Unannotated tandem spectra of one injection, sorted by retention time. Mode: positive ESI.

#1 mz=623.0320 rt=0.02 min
dominant, over 50%:
540.004, 623.032
intermediate, 10 to 50%:
331.944, 393.964, 415.967, 455.982, 475.989, 477.985, 558.016
minor, up to 10%:
413.972

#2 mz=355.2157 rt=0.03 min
dominant, over 50%:
355.215
minor, up to 10%:
145.082, 230.916, 241.058, 306.869, 353.161

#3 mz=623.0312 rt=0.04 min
dominant, over 50%:
540.004, 623.032
intermediate, 10 to 50%:
393.964, 413.972, 415.966, 455.983, 475.990, 477.986, 558.015
minor, up to 10%:
541.007

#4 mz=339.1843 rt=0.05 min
dominant, over 50%:
339.183
intermediate, 10 to 50%:
131.060, 133.077, 143.065, 159.095, 173.113, 180.077, 226.896, 245.066, 262.919

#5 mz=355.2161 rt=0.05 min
dominant, over 50%:
355.216
minor, up to 10%:
119.061, 121.075, 163.091, 217.026, 353.165

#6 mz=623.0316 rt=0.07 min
dominant, over 50%:
540.004, 623.031
intermediate, 10 to 50%:
393.964, 413.971, 415.965, 455.982, 475.989, 477.986, 558.015
minor, up to 10%:
331.945

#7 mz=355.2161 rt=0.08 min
dominant, over 50%:
355.216
minor, up to 10%:
107.060, 130.981, 154.980, 226.939, 232.914, 353.163

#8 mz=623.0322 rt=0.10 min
dominant, over 50%:
540.004, 623.032
intermediate, 10 to 50%:
393.962, 413.972, 415.966, 455.982, 475.989, 477.985, 558.014
minor, up to 10%:
541.007

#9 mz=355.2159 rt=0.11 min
dominant, over 50%:
355.216
minor, up to 10%:
135.093, 147.032, 206.912, 225.075, 238.955, 272.866

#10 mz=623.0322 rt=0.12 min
dominant, over 50%:
540.004, 623.032
intermediate, 10 to 50%:
393.964, 413.971, 415.966, 455.983, 475.990, 477.985, 558.015
minor, up to 10%:
331.944

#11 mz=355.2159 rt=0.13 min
dominant, over 50%:
355.215
minor, up to 10%:
144.966, 281.096, 286.969, 335.144

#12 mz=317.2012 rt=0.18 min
dominant, over 50%:
93.042, 105.044, 107.059, 119.061, 133.078, 145.079, 157.081, 159.095, 161.076, 173.112

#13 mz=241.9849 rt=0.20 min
dominant, over 50%:
162.974, 186.081
intermediate, 10 to 50%:
108.936, 137.048, 154.946, 182.944, 184.065, 190.970, 218.968, 230.075

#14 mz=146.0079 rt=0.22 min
dominant, over 50%:
144.079
intermediate, 10 to 50%:
87.014
minor, up to 10%:
60.919, 82.038, 83.040, 84.052, 97.049, 101.020, 128.044, 129.053

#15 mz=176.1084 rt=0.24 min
dominant, over 50%:
174.093
intermediate, 10 to 50%:
85.000, 98.069, 114.066, 128.084, 142.064, 176.108
minor, up to 10%:
82.035, 83.044, 127.040

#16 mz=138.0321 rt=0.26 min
dominant, over 50%:
94.037, 138.032
intermediate, 10 to 50%:
78.004, 79.011, 92.021, 93.029, 96.017, 110.034
minor, up to 10%:
65.007, 125.023

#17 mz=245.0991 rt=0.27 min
dominant, over 50%:
186.081
intermediate, 10 to 50%:
137.048, 150.057, 151.064, 184.065, 209.075, 230.075, 245.099
minor, up to 10%:
168.070, 199.054

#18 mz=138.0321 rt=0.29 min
dominant, over 50%:
94.037, 138.032
intermediate, 10 to 50%:
78.004, 92.021, 93.029, 110.034
minor, up to 10%:
65.007, 79.012, 95.040, 96.016

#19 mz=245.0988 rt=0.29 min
dominant, over 50%:
186.081, 245.098
intermediate, 10 to 50%:
137.048, 150.057, 163.066, 184.065, 230.074
minor, up to 10%:
138.055, 199.088, 209.076

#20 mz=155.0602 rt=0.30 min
dominant, over 50%:
109.050, 110.058
intermediate, 10 to 50%:
95.033, 155.060
minor, up to 10%:
68.018, 111.064, 137.047

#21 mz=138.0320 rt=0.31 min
dominant, over 50%:
94.037, 138.032
intermediate, 10 to 50%:
65.008, 78.004, 92.021, 93.029, 110.035
minor, up to 10%:
79.011, 95.042, 96.018

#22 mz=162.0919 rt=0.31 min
dominant, over 50%:
144.058, 162.092
intermediate, 10 to 50%:
102.065, 117.043, 143.051, 145.062
minor, up to 10%:
91.027, 115.032, 118.044, 128.036

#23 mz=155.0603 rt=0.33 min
dominant, over 50%:
109.050, 110.058
intermediate, 10 to 50%:
95.033, 137.048, 155.060
minor, up to 10%:
68.018, 111.064

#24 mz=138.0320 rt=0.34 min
dominant, over 50%:
92.022, 94.038, 138.032
intermediate, 10 to 50%:
78.004, 93.028, 110.034
minor, up to 10%:
65.006, 79.012, 125.025, 136.016

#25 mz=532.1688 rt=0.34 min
dominant, over 50%:
164.050, 381.101
intermediate, 10 to 50%:
162.035, 176.051, 177.059, 190.033, 325.108, 353.104
minor, up to 10%:
326.112, 352.074

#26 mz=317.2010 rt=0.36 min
dominant, over 50%:
105.043, 107.060, 119.061, 133.078, 145.079, 157.080, 159.096, 161.075, 171.097
intermediate, 10 to 50%:
93.042

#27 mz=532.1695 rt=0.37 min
dominant, over 50%:
164.050
intermediate, 10 to 50%:
162.034, 165.053, 176.051, 177.059, 325.109, 353.106, 381.100, 382.103
minor, up to 10%:
532.169

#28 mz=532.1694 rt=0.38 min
dominant, over 50%:
164.050
intermediate, 10 to 50%:
162.035, 176.051, 177.059, 325.108, 353.104, 381.100
minor, up to 10%:
146.038, 165.053, 532.169

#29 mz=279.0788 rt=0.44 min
dominant, over 50%:
108.019, 124.063
intermediate, 10 to 50%:
92.021, 155.990, 186.015, 204.027, 213.097, 279.078
minor, up to 10%:
122.047, 125.066

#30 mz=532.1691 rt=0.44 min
dominant, over 50%:
164.051
intermediate, 10 to 50%:
162.035, 165.054, 176.051, 177.058, 325.109, 353.102, 381.101
minor, up to 10%:
382.104, 532.171

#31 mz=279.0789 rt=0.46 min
dominant, over 50%:
108.019, 124.063
intermediate, 10 to 50%:
92.021, 155.990, 186.014, 204.026, 213.098, 279.078
minor, up to 10%:
107.034, 122.047

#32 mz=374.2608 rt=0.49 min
dominant, over 50%:
374.261
intermediate, 10 to 50%:
131.064, 133.077, 159.096, 173.075
minor, up to 10%:
121.041, 142.058, 189.073, 191.091, 359.174

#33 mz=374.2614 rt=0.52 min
dominant, over 50%:
374.262
intermediate, 10 to 50%:
359.178
minor, up to 10%:
105.044, 151.055, 157.080, 161.075, 173.077, 195.095, 203.091, 311.188

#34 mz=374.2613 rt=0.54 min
dominant, over 50%:
374.262
intermediate, 10 to 50%:
131.061, 145.079, 153.072, 161.076, 169.080, 173.076, 201.111, 356.249, 359.172

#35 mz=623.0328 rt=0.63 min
dominant, over 50%:
540.004, 623.032
intermediate, 10 to 50%:
393.963, 413.971, 415.966, 455.984, 475.990, 477.986, 558.015
minor, up to 10%:
541.005

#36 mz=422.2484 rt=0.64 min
dominant, over 50%:
376.240
intermediate, 10 to 50%:
207.106, 358.231, 377.245, 389.184, 422.246
minor, up to 10%:
145.079, 359.234, 390.189, 391.202

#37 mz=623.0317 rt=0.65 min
dominant, over 50%:
540.003, 623.032
intermediate, 10 to 50%:
393.964, 413.970, 415.967, 455.983, 475.988, 477.987, 558.016
minor, up to 10%:
331.944

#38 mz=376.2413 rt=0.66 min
dominant, over 50%:
376.241
intermediate, 10 to 50%:
105.043, 119.060, 135.059, 145.077, 157.079, 161.076, 183.098, 255.126, 317.125

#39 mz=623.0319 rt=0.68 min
dominant, over 50%:
540.003, 623.031
intermediate, 10 to 50%:
393.964, 413.971, 415.968, 455.982, 475.992, 477.985, 558.016
minor, up to 10%:
331.945

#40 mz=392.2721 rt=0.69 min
dominant, over 50%:
121.041, 133.077, 147.059, 159.096, 161.077, 169.079, 275.112, 390.188, 390.250, 392.271

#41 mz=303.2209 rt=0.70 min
dominant, over 50%:
105.043, 107.059, 109.039, 119.061, 121.077, 133.078, 145.079, 163.092, 175.092, 303.221

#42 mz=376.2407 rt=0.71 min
dominant, over 50%:
376.241
intermediate, 10 to 50%:
107.060, 119.060, 131.061, 133.078, 145.079, 157.080, 255.123, 317.125, 358.230

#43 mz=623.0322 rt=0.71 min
dominant, over 50%:
540.004, 623.032
intermediate, 10 to 50%:
393.964, 413.970, 415.968, 455.981, 475.990, 477.985, 541.007, 558.015

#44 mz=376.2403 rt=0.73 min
dominant, over 50%:
376.241
intermediate, 10 to 50%:
105.044, 107.060, 133.078, 145.081, 161.075, 209.116, 275.111, 317.127, 374.188

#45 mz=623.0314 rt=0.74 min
dominant, over 50%:
540.004, 623.031
intermediate, 10 to 50%:
393.965, 413.971, 455.983, 475.990, 477.986, 558.015
minor, up to 10%:
415.967, 541.006

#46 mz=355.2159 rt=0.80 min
dominant, over 50%:
355.216
intermediate, 10 to 50%:
95.020, 123.056, 131.061, 135.058, 143.062, 151.054, 157.081, 159.095, 185.113

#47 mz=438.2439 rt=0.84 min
dominant, over 50%:
276.147
intermediate, 10 to 50%:
207.107, 277.151, 358.230, 360.208
minor, up to 10%:
192.083, 206.100, 346.227, 374.225, 392.235

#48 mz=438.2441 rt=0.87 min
dominant, over 50%:
276.147
intermediate, 10 to 50%:
206.099, 207.108, 277.150, 346.230, 358.228, 360.207
minor, up to 10%:
374.225, 375.228, 392.235

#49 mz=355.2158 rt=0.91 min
dominant, over 50%:
355.216
minor, up to 10%:
83.020, 107.060, 109.075, 119.059, 145.080, 147.095, 149.074, 159.095, 171.099

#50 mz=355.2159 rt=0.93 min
dominant, over 50%:
355.217
intermediate, 10 to 50%:
105.042, 121.077
minor, up to 10%:
95.057, 119.062, 123.053, 145.076, 153.070, 161.075, 310.242

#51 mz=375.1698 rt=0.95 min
dominant, over 50%:
375.170
intermediate, 10 to 50%:
373.188
minor, up to 10%:
105.044, 119.063, 121.077, 133.078, 163.057, 317.166, 329.165, 373.150

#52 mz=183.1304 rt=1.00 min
dominant, over 50%:
72.050
intermediate, 10 to 50%:
97.942, 176.963
minor, up to 10%:
73.052, 81.044, 84.931, 113.936, 131.952, 148.952, 167.065

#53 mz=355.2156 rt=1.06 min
dominant, over 50%:
355.214
intermediate, 10 to 50%:
153.071
minor, up to 10%:
105.044, 107.058, 123.056, 123.092, 135.058, 147.096, 157.077, 161.080

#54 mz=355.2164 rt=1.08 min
dominant, over 50%:
355.215
minor, up to 10%:
99.018, 105.043, 119.063, 125.033, 133.077, 137.073, 159.094, 301.133, 339.186

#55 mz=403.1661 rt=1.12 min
dominant, over 50%:
358.228
intermediate, 10 to 50%:
359.232, 401.188, 403.168
minor, up to 10%:
133.077, 192.084, 360.250, 369.160, 371.170, 373.156

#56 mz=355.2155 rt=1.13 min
dominant, over 50%:
355.215
intermediate, 10 to 50%:
107.060, 301.133
minor, up to 10%:
93.043, 105.044, 109.074, 123.057, 131.061, 147.093, 157.078

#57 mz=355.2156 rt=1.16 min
dominant, over 50%:
355.215
intermediate, 10 to 50%:
93.042, 107.060, 111.053, 145.079, 159.096
minor, up to 10%:
95.020, 117.048, 131.067, 161.075

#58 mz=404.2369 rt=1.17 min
dominant, over 50%:
358.229
intermediate, 10 to 50%:
359.232
minor, up to 10%:
190.080, 192.084, 205.097, 206.101, 207.105, 330.235, 360.238, 369.160

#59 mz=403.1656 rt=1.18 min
dominant, over 50%:
358.230
intermediate, 10 to 50%:
357.126, 359.231, 369.162, 403.168
minor, up to 10%:
161.038, 331.145, 346.226, 357.157, 401.186

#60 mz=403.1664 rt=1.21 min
dominant, over 50%:
369.159
intermediate, 10 to 50%:
329.130, 358.228, 370.162, 403.165
minor, up to 10%:
145.078, 359.232, 371.145, 373.152, 401.188

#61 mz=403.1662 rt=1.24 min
dominant, over 50%:
369.160
intermediate, 10 to 50%:
329.129, 370.163, 371.172, 403.167
minor, up to 10%:
145.078, 343.144, 358.235, 371.141, 373.160

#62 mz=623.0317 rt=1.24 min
dominant, over 50%:
540.004, 623.032
intermediate, 10 to 50%:
393.963, 413.972, 415.967, 455.983, 475.990, 477.985, 558.014
minor, up to 10%:
541.007

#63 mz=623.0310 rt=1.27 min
dominant, over 50%:
540.004, 623.032
intermediate, 10 to 50%:
393.965, 413.971, 455.984, 475.990, 477.986, 558.016
minor, up to 10%:
331.945, 415.966

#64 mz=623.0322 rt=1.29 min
dominant, over 50%:
540.003, 623.032
intermediate, 10 to 50%:
393.963, 415.966, 455.981, 475.991, 477.986, 558.015
minor, up to 10%:
413.970, 541.006

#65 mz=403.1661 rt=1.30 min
dominant, over 50%:
169.081, 173.075, 341.161, 369.159, 371.175, 373.153, 386.187, 401.148, 401.184
intermediate, 10 to 50%:
299.149

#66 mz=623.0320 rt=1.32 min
dominant, over 50%:
540.004, 623.032
intermediate, 10 to 50%:
331.944, 393.964, 413.972, 415.967, 455.983, 475.989, 477.986, 558.015

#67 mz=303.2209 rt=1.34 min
dominant, over 50%:
105.043, 107.059, 109.039, 119.060, 133.078, 145.079, 147.094, 161.075, 163.091, 175.092

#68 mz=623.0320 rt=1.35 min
dominant, over 50%:
540.004, 623.032
intermediate, 10 to 50%:
393.963, 415.967, 455.983, 475.991, 477.986, 541.006, 558.015
minor, up to 10%:
413.972

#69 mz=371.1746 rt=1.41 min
dominant, over 50%:
371.177
intermediate, 10 to 50%:
107.058, 119.062, 269.103, 297.980, 313.132, 369.158
minor, up to 10%:
121.074, 270.963, 315.150

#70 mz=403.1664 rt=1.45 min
dominant, over 50%:
369.159
intermediate, 10 to 50%:
370.163, 373.154, 403.168
minor, up to 10%:
189.071, 257.066, 329.125, 371.145, 371.181, 401.208

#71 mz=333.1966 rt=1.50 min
dominant, over 50%:
119.061, 133.078, 161.076
intermediate, 10 to 50%:
93.041, 95.058, 105.043, 107.059, 143.063, 145.079, 147.059

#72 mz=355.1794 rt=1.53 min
dominant, over 50%:
355.179
minor, up to 10%:
107.060, 109.038, 119.064, 121.077, 131.063, 145.080, 157.081, 159.095, 185.109

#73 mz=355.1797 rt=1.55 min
dominant, over 50%:
355.179
minor, up to 10%:
93.042, 105.043, 119.063, 121.077, 145.079, 147.093, 159.096, 163.091, 188.060

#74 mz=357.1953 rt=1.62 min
dominant, over 50%:
355.216, 357.195
intermediate, 10 to 50%:
355.181
minor, up to 10%:
93.042, 133.078, 147.058, 159.098, 180.078, 323.153, 355.139

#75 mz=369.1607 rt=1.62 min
dominant, over 50%:
369.159
minor, up to 10%:
105.045, 107.058, 119.060, 151.054, 159.096, 161.109, 175.092, 197.116, 367.144

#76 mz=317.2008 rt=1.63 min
dominant, over 50%:
105.043, 107.059, 119.061, 133.078, 145.079, 157.081, 159.096, 161.075, 171.097, 173.113

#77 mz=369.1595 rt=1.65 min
dominant, over 50%:
369.159
minor, up to 10%:
105.043, 119.063, 131.062, 137.036, 137.075, 143.061, 145.079, 157.081, 172.104

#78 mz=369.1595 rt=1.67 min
dominant, over 50%:
369.159
minor, up to 10%:
81.043, 97.037, 119.061, 133.077, 145.079, 147.058, 147.097, 157.079, 175.092

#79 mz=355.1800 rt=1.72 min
dominant, over 50%:
355.178
intermediate, 10 to 50%:
93.042, 153.068
minor, up to 10%:
107.060, 119.061, 121.036, 121.075, 133.078, 134.010, 147.094

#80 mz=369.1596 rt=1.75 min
dominant, over 50%:
369.159
minor, up to 10%:
93.039, 105.042, 131.064, 133.080, 143.062, 145.077, 157.082, 161.074, 313.133

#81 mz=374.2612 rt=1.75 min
dominant, over 50%:
374.260
intermediate, 10 to 50%:
93.043, 107.059, 119.061, 121.076, 133.077, 145.080, 159.095, 169.081, 372.181

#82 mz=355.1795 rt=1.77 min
dominant, over 50%:
355.179
minor, up to 10%:
91.026, 93.040, 95.022, 105.045, 107.062, 123.055, 135.056, 157.080, 171.096

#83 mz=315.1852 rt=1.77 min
dominant, over 50%:
105.043, 119.061, 133.078, 145.079, 157.081, 161.076
intermediate, 10 to 50%:
93.042, 121.077, 131.062, 159.096

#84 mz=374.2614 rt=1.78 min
dominant, over 50%:
374.261
intermediate, 10 to 50%:
105.043, 107.059, 121.077, 133.077, 145.079, 159.096, 166.065
minor, up to 10%:
131.063, 372.177

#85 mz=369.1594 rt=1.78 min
dominant, over 50%:
369.160
minor, up to 10%:
93.041, 121.079, 131.062, 137.074, 143.066, 145.079, 151.056, 157.080, 229.105

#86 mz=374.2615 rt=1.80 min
dominant, over 50%:
374.262
intermediate, 10 to 50%:
105.043, 107.061, 109.074, 121.076, 133.076, 145.079, 147.057, 161.075, 163.054

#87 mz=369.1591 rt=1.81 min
dominant, over 50%:
369.159
intermediate, 10 to 50%:
95.058, 109.037, 119.061, 133.080, 159.097
minor, up to 10%:
93.042, 105.043, 121.076, 161.074

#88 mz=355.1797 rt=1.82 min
dominant, over 50%:
355.178
intermediate, 10 to 50%:
133.078, 153.068
minor, up to 10%:
119.062, 145.079, 159.094, 161.078, 169.079, 275.111, 353.161

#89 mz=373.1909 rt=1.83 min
dominant, over 50%:
373.191
intermediate, 10 to 50%:
149.074, 157.080, 161.076, 287.110, 301.126, 301.164, 327.143, 341.166, 371.176

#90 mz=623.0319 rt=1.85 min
dominant, over 50%:
540.003, 623.032
intermediate, 10 to 50%:
393.963, 413.971, 415.967, 455.982, 475.990, 477.985, 558.014
minor, up to 10%:
541.007

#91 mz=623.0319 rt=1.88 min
dominant, over 50%:
540.004, 623.031
intermediate, 10 to 50%:
393.964, 413.969, 455.982, 475.990, 477.985, 558.015
minor, up to 10%:
331.945, 415.966

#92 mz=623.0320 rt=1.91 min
dominant, over 50%:
540.004, 623.031
intermediate, 10 to 50%:
393.964, 415.966, 455.982, 475.990, 477.986, 541.006, 558.016
minor, up to 10%:
413.969

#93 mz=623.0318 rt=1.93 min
dominant, over 50%:
540.004, 623.032
intermediate, 10 to 50%:
393.963, 413.971, 415.966, 455.984, 475.989, 477.987, 558.016
minor, up to 10%:
331.946

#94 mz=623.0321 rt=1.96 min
dominant, over 50%:
540.004, 623.031
intermediate, 10 to 50%:
393.963, 413.971, 415.967, 455.983, 475.990, 477.986, 558.015
minor, up to 10%:
331.944

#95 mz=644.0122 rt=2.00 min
dominant, over 50%:
325.203, 327.219, 341.199
intermediate, 10 to 50%:
326.206, 327.182, 328.222, 339.184, 342.203, 602.032, 644.014

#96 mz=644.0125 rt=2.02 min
dominant, over 50%:
325.206, 341.200
intermediate, 10 to 50%:
313.204, 324.195, 326.209, 327.220, 328.224, 339.187, 343.214, 644.012

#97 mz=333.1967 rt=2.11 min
dominant, over 50%:
105.044, 107.060, 119.061, 133.078, 143.063, 145.079, 149.074, 157.080, 161.075, 169.081

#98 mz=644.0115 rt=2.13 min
dominant, over 50%:
325.203, 327.217
intermediate, 10 to 50%:
326.209, 328.226, 339.182, 341.159, 341.200, 342.199, 343.213, 644.014

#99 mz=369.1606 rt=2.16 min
dominant, over 50%:
91.026, 93.043, 119.061, 369.156
intermediate, 10 to 50%:
81.040, 107.059, 121.078, 149.074, 161.075, 185.113

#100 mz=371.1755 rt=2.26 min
dominant, over 50%:
371.175
intermediate, 10 to 50%:
93.044, 133.078, 145.080, 327.145, 327.183, 341.161, 354.170, 369.157, 369.197

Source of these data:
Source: Sarcophyton glaucum
MS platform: maXis
Latitude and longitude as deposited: 7.21 N, 134.38 E
Setting: Neco Channel
Extract: dichloromethane-methanol (1:1)
Material: soft coral crude extract
Strain: S. glaucum clade D
Method: C18 reverse phase, ESI positive, maXis
Data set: Sarcophyton coral samples from Palau
